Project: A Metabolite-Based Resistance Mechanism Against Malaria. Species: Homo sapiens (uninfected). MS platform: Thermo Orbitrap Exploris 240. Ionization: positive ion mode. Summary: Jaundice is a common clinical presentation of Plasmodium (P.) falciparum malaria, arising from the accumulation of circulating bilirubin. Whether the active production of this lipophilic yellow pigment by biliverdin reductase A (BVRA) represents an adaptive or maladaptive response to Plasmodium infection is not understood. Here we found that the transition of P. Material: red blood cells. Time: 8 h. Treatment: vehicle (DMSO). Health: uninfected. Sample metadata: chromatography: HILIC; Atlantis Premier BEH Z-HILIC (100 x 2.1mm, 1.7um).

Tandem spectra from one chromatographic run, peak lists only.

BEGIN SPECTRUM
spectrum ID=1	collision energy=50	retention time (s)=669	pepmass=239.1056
#1 67.5688   33
#2 69.7924   29
#3 89.0597   100
#4 109.2543   32
#5 239.1076   77
END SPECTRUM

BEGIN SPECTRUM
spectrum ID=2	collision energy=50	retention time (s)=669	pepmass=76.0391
#1 53.7319   62
#2 71.9726   56
#3 76.0393   100
END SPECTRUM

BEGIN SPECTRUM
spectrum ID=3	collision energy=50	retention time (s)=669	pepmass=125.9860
#1 69.9452   29
#2 80.0495   30
#3 108.0443   100
END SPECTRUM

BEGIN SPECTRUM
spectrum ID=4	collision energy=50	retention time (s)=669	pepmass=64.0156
#1 40.2971   75
#2 40.8279   80
#3 41.4190   80
#4 41.9206   100
#5 43.7930   84
#6 46.3516   77
#7 46.6586   75
#8 47.0536   73
#9 48.4100   80
#10 48.5897   87
#11 54.0256   72
#12 55.2771   74
#13 56.3717   77
#14 57.2144   86
#15 57.3894   78
#16 59.9660   77
#17 61.1347   81
#18 62.3034   71
END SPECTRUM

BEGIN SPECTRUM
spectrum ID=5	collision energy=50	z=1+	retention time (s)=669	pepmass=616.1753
#1 172.0607   34
#2 497.1435   65
#3 498.1537   71
#4 514.0222   30
#5 557.1616   90
#6 616.1805   100
END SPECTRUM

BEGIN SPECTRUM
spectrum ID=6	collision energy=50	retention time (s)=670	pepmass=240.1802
#1 72.9896   98
#2 123.9949   90
#3 128.0247   93
#4 204.9135   100
END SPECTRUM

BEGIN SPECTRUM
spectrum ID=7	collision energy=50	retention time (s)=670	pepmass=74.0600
#1 46.0651   100
#2 74.0601   6
END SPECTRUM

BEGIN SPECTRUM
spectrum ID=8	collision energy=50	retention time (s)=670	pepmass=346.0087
#1 112.0016   69
#2 112.0991   100
#3 280.1825   75
#4 312.7152   80
END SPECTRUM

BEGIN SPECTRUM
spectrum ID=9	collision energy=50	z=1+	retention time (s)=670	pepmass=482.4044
#1 89.0600   100
#2 108.0216   89
#3 407.3998   89
#4 418.1351   93
END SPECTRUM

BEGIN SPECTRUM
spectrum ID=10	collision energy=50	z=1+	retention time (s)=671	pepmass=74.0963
#1 46.0650   10
#2 74.0963   100
END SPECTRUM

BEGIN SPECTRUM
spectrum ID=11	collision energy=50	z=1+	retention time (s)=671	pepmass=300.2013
#1 58.1277   100
#2 94.6095   85
#3 109.4367   90
#4 154.8027   83
#5 178.3796   82
#6 179.4634   83
END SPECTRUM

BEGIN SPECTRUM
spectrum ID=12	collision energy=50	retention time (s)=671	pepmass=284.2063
#1 64.8911   82
#2 95.9833   82
#3 106.9184   88
#4 161.1823   100
END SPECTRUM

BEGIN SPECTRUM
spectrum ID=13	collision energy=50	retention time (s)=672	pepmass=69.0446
#1 41.0660   10
#2 41.0788   11
#3 69.0447   100
END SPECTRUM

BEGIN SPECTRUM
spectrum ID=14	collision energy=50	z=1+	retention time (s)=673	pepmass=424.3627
#1 57.2659   82
#2 106.4559   83
#3 153.6575   80
#4 183.1013   76
#5 354.6231   89
#6 381.2138   84
#7 412.5071   100
END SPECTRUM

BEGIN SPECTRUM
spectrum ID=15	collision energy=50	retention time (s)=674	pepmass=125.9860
#1 40.8161   26
#2 50.6056   23
#3 66.5154   21
#4 84.9597   26
#5 108.0444   100
#6 112.2406   21
END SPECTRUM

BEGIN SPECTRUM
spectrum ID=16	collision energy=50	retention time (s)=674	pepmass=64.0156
#1 44.0520   93
#2 47.9046   100
#3 49.8773   89
#4 52.5434   90
#5 54.6316   94
END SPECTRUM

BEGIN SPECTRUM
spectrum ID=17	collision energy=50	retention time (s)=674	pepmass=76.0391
#1 43.0566   67
#2 45.4199   59
#3 57.7434   57
#4 66.4744   63
#5 76.0396   100
END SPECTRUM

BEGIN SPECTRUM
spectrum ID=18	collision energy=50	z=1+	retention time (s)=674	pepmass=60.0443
#1 42.0336   2
#2 43.0178   38
#3 60.0443   100
END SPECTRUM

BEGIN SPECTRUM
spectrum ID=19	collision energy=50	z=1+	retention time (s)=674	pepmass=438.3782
#1 67.6937   97
#2 131.8773   100
#3 215.5781   97
END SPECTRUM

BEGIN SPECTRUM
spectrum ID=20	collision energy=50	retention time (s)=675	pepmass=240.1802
#1 54.7881   90
#2 79.5727   91
#3 82.9122   100
#4 85.0645   90
END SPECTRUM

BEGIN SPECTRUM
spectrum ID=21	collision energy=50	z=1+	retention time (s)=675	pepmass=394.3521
#1 81.8539   86
#2 96.8420   100
#3 98.6046   87
#4 111.7251   97
#5 122.6343   87
#6 154.7583   90
#7 199.9883   96
#8 277.8428   98
END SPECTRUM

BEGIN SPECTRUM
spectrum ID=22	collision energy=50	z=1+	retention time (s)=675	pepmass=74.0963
#1 46.0651   11
#2 74.0964   100
END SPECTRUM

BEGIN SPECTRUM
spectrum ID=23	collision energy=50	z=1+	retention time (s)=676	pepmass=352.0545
#1 50.3680   100
#2 52.3601   96
#3 57.8878   98
#4 90.4254   96
#5 172.6774   94
#6 257.7939   88
END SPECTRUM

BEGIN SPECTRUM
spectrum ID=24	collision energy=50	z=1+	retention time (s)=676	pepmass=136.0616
#1 82.2022   10
#2 136.0615   100
END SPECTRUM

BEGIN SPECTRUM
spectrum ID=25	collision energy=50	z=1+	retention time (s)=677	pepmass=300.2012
#1 53.1406   83
#2 64.0057   78
#3 68.4371   90
#4 95.0142   86
#5 95.5153   75
#6 96.6434   70
#7 130.2571   100
END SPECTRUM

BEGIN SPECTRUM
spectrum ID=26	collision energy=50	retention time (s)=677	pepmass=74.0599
#1 46.0651   100
#2 74.0601   7
END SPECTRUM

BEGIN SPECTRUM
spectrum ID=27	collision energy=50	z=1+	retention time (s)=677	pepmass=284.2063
#1 75.7209   81
#2 104.4502   91
#3 136.4855   88
#4 166.0497   89
#5 239.0853   100
#6 266.9325   90
END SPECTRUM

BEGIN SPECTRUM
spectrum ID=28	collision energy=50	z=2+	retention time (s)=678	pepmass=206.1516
#1 58.0652   31
#2 72.3180   14
#3 84.0810   40
#4 98.4013   16
#5 116.3481   13
#6 140.6329   15
#7 170.4703   15
#8 188.6056   15
#9 196.1062   12
#10 206.1520   100
#11 241.1567   18
#12 360.2108   16
END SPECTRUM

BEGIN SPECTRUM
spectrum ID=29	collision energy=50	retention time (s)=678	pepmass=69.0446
#1 69.0448   100
END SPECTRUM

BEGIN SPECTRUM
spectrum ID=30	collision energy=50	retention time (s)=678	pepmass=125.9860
#1 44.1016   21
#2 46.1792   26
#3 57.3673   29
#4 64.5039   23
#5 91.5921   23
#6 91.8251   24
#7 92.5025   23
#8 108.0446   100
#9 122.8671   22
END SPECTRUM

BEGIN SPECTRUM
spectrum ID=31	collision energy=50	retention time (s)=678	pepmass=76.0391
#1 46.2060   56
#2 63.3658   51
#3 76.0392   100
END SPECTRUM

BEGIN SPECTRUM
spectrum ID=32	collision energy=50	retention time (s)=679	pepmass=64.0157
#1 40.2642   92
#2 40.5666   91
#3 41.1027   81
#4 41.7605   80
#5 42.5988   80
#6 46.2540   93
#7 48.6653   100
#8 51.0705   86
#9 51.7837   82
#10 51.8743   79
#11 53.1109   79
#12 54.0787   80
#13 54.0901   79
#14 57.4705   85
#15 59.1850   86
#16 60.7000   97
#17 60.7502   95
END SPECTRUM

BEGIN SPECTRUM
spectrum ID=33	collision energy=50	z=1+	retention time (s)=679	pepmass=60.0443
#1 42.0338   2
#2 43.0178   36
#3 60.0444   100
END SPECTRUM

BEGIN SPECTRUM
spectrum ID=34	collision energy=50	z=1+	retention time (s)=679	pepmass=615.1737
#1 97.9649   90
#2 199.6615   93
#3 251.9726   100
#4 278.6766   80
END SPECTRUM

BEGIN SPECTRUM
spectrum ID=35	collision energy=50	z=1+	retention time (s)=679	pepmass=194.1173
#1 58.0650   32
#2 107.0496   21
#3 135.0441   100
#4 194.1178   56
END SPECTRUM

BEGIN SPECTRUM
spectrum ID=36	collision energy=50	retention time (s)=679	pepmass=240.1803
#1 161.8944   100
#2 170.7312   91
END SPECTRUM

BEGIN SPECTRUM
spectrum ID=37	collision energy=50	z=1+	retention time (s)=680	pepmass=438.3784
#1 177.7368   100
#2 182.7512   87
#3 220.6239   81
#4 223.8333   92
END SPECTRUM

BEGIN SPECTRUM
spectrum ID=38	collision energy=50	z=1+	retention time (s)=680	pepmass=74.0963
#1 46.0651   11
#2 74.0964   100
END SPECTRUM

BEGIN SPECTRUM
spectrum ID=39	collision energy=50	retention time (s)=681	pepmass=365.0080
#1 57.1589   93
#2 60.9322   71
#3 65.5662   100
#4 65.6828   88
#5 93.4248   80
#6 94.7588   87
#7 97.5357   75
#8 147.6187   74
#9 148.6680   88
#10 216.5702   75
#11 259.7127   74
#12 273.5001   66
#13 322.5761   88
END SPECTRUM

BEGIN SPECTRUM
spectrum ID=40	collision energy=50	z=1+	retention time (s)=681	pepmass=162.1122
#1 48.8336   45
#2 49.5294   51
#3 116.0169   100
#4 126.8781   46
#5 127.2829   55
#6 128.7987   48
#7 162.1121   65
END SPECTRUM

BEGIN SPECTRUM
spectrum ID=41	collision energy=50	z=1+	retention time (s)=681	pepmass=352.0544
#1 76.1928   80
#2 94.2030   91
#3 101.0768   74
#4 106.8071   74
#5 127.7763   78
#6 133.1356   73
#7 196.0117   100
END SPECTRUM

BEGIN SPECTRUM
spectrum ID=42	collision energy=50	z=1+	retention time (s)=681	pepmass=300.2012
#1 53.5759   97
#2 60.3844   100
#3 61.8386   85
#4 70.2117   95
#5 168.9169   88
#6 195.4747   82
END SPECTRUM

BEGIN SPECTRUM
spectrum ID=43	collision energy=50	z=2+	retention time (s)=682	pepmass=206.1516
#1 58.0651   30
#2 60.0807   8
#3 66.1696   2
#4 70.0651   14
#5 71.9526   2
#6 84.0806   37
#7 113.2412   2
#8 125.6492   2
#9 128.1071   4
#10 130.0867   3
#11 138.0910   3
#12 145.2801   2
#13 184.1573   6
#14 195.1490   3
#15 206.1518   100
#16 241.1546   8
END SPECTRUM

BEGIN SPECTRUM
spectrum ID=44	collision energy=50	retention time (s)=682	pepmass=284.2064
#1 50.1566   79
#2 94.4790   100
#3 131.5580   85
#4 196.7176   85
END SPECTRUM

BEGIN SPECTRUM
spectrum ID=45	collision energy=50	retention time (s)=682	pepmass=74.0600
#1 46.0651   100
#2 74.0602   8
END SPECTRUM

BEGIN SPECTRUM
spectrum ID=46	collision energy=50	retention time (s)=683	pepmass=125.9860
#1 66.9421   22
#2 94.0371   21
#3 108.0447   100
END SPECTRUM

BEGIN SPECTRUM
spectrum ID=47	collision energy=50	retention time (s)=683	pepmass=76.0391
#1 43.2695   100
END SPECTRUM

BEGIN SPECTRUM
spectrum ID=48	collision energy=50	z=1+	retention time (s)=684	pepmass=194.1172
#1 58.0650   42
#2 107.0492   36
#3 135.0440   100
#4 194.1174   52
END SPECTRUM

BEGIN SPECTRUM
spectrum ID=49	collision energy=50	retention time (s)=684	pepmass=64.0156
#1 47.4354   100
#2 47.4586   98
#3 49.4024   88
END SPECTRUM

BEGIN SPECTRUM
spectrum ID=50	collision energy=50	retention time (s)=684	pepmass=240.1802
#1 51.2727   85
#2 83.2323   92
#3 137.0184   95
#4 164.3926   100
END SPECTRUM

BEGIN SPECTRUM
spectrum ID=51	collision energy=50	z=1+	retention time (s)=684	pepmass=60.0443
#1 42.0337   2
#2 43.0178   37
#3 60.0443   100
END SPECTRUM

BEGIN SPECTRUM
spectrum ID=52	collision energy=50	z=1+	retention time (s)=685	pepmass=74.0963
#1 46.0651   11
#2 74.0964   100
END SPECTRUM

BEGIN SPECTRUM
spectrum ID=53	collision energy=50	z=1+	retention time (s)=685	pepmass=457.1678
#1 58.0651   43
#2 127.0329   100
#3 251.0426   50
#4 310.1140   62
#5 326.1078   51
#6 388.8578   31
END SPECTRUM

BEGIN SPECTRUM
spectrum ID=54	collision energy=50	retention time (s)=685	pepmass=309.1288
#1 59.0491   58
#2 76.0216   100
#3 126.0553   50
#4 203.9581   28
END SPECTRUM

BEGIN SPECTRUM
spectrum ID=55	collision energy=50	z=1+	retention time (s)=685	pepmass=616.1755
#1 409.7095   26
#2 497.1423   56
#3 498.1469   94
#4 557.1680   76
#5 616.1765   100
END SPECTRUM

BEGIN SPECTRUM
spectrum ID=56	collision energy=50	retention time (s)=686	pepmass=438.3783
#1 56.5733   81
#2 72.2921   100
#3 109.2172   84
#4 126.2374   84
#5 150.1165   79
#6 216.1395   98
END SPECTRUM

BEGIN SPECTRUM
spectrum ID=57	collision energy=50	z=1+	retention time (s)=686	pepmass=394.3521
#1 51.9349   80
#2 94.9740   89
#3 197.0443   100
#4 230.9100   97
END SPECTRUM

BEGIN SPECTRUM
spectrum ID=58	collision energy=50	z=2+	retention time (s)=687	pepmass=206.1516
#1 58.0651   28
#2 59.0730   2
#3 60.0808   8
#4 70.0650   16
#5 84.0807   32
#6 85.0839   2
#7 98.0964   1
#8 126.0914   1
#9 128.1072   2
#10 130.0861   2
#11 138.0913   3
#12 152.1074   1
#13 183.1492   3
#14 184.1567   6
#15 206.1519   100
#16 240.1710   2
#17 240.2052   1
#18 241.1544   8
END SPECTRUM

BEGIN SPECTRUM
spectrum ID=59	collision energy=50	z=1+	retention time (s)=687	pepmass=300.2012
#1 57.0455   76
#2 58.4059   85
#3 89.0597   100
#4 93.8263   85
#5 151.8210   99
#6 183.3894   83
END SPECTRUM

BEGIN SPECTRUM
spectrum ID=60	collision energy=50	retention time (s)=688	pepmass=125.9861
#1 40.3935   25
#2 44.2928   25
#3 64.7356   29
#4 66.7255   26
#5 100.5040   27
#6 100.5451   26
#7 108.0445   100
#8 124.0276   30
END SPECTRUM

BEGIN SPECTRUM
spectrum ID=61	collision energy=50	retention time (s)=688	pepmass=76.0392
#1 68.7289   58
#2 73.3367   57
#3 76.0394   100
END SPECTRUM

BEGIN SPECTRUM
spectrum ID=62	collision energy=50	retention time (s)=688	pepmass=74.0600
#1 46.0651   100
#2 74.0601   9
END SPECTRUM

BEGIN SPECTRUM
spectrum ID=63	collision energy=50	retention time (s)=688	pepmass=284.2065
#1 59.9392   80
#2 64.4380   89
#3 68.1253   84
#4 68.7855   82
#5 72.7863   82
#6 74.6420   73
#7 83.4575   76
#8 95.2334   100
#9 146.8190   77
END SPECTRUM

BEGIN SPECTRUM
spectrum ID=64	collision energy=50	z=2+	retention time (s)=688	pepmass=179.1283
#1 75.8675   55
#2 84.0807   100
#3 97.8408   65
#4 100.7575   66
#5 151.5402   62
#6 159.0130   60
END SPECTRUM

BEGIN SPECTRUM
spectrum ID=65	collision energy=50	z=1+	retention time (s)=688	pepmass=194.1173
#1 52.0013   7
#2 58.0652   24
#3 66.0466   7
#4 94.8645   7
#5 107.0491   22
#6 135.0439   100
#7 194.1174   63
END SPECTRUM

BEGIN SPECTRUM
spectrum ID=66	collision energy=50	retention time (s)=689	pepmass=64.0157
#1 49.2593   100
END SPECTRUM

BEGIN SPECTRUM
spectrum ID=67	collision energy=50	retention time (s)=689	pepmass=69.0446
#1 40.0119   10
#2 41.8699   11
#3 42.1851   10
#4 61.5280   9
#5 66.5501   10
#6 69.0447   100
END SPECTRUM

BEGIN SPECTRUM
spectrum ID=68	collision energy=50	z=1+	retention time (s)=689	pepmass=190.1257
#1 45.9517   85
#2 57.0701   100
#3 83.4255   82
#4 190.1274   97
END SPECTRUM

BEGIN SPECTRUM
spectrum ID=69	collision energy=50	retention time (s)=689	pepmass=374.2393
#1 71.5052   89
#2 86.0963   100
#3 351.7292   73
#4 353.2627   90
END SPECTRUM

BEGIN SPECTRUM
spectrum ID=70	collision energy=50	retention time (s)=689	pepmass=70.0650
#1 67.6237   26
#2 70.0652   100
END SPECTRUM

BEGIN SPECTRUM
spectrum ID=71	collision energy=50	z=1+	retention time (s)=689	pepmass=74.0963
#1 46.0651   11
#2 74.0964   100
END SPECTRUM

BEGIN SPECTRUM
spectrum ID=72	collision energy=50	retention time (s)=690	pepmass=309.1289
#1 59.0490   100
#2 59.4239   56
#3 76.0216   67
#4 84.0440   70
#5 238.6413   57
END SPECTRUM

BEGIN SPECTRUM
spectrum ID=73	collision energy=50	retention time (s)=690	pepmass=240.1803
#1 58.0651   100
#2 65.8501   97
#3 158.9851   99
END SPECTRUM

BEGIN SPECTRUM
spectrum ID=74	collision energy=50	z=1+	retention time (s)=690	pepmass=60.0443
#1 42.0337   2
#2 43.0178   33
#3 60.0443   100
END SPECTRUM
